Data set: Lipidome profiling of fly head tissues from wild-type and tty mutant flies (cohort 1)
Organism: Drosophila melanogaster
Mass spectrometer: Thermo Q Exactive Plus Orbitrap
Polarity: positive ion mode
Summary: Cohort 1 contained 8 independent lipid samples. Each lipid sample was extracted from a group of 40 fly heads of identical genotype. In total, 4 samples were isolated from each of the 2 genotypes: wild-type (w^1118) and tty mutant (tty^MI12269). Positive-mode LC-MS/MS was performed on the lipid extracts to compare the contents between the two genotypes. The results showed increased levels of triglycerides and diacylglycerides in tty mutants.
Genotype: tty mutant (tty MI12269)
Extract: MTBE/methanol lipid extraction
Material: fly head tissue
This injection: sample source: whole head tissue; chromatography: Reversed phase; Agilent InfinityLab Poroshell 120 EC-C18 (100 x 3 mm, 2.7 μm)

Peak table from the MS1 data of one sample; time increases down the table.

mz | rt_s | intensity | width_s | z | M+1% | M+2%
598.650 | 887 | 3.4e5 | 13 | - | - | -
579.535 | 887 | 3.1e5 | 11 | - | - | -
576.507 | 887 | 7.1e4 | 5 | - | - | -
546.525 | 887 | 7.1e4 | 6 | - | - | -
529.462 | 888 | 4.6e5 | 11 | - | - | -
341.305 | 888 | 2.8e5 | 28 | 1 | 28 | -
1054.298 | 888 | 1.9e5 | 10 | 1 | 88 | 76
395.425 | 888 | 9.0e4 | 11 | - | - | -
946.771 | 888 | 6.6e4 | 11 | - | - | -
950.802 | 888 | 2.0e5 | 11 | 1 | 73 | -
377.320 | 888 | 1.7e5 | 13 | - | - | -
606.555 | 888 | 1.3e5 | 11 | - | - | -
584.634 | 888 | 1.3e5 | 13 | - | - | -
749.760 | 888 | 1.2e5 | 11 | - | - | -
985.803 | 888 | 1.0e5 | 11 | - | - | -
464.293 | 888 | 6.8e4 | 7 | - | - | -
668.656 | 888 | 6.4e4 | 7 | - | - | -
810.682 | 889 | 2.5e5 | 13 | 1 | 57 | -
581.551 | 889 | 1.5e5 | 9 | - | - | -
599.654 | 889 | 1.4e5 | 12 | - | - | -
645.544 | 889 | 1.0e5 | 10 | - | - | -
400.254 | 889 | 5.9e4 | 5 | - | - | -
624.629 | 889 | 9.6e4 | 12 | - | - | -
703.571 | 890 | 9.5e4 | 12 | - | - | -
612.629 | 890 | 7.6e4 | 15 | - | - | -
306.264 | 890 | 6.7e4 | 11 | - | - | -
420.296 | 890 | 6.5e4 | 17 | - | - | -
724.645 | 890 | 6.2e5 | 10 | - | - | -
628.588 | 890 | 3.2e5 | 9 | - | - | -
659.522 | 890 | 2.8e5 | 11 | 1 | 47 | -
725.612 | 890 | 2.3e5 | 12 | - | - | -
613.462 | 890 | 1.5e5 | 9 | - | - | -
735.745 | 890 | 1.1e5 | 10 | - | - | -
944.770 | 890 | 9.8e4 | 10 | - | - | -
805.675 | 890 | 9.6e4 | 17 | - | - | -
522.431 | 890 | 9.4e4 | 10 | - | - | -
650.646 | 890 | 8.5e4 | 15 | - | - | -
535.545 | 890 | 8.1e4 | 13 | - | - | -
726.651 | 890 | 7.8e4 | 4 | - | - | -
684.604 | 890 | 7.8e4 | 4 | - | - | -
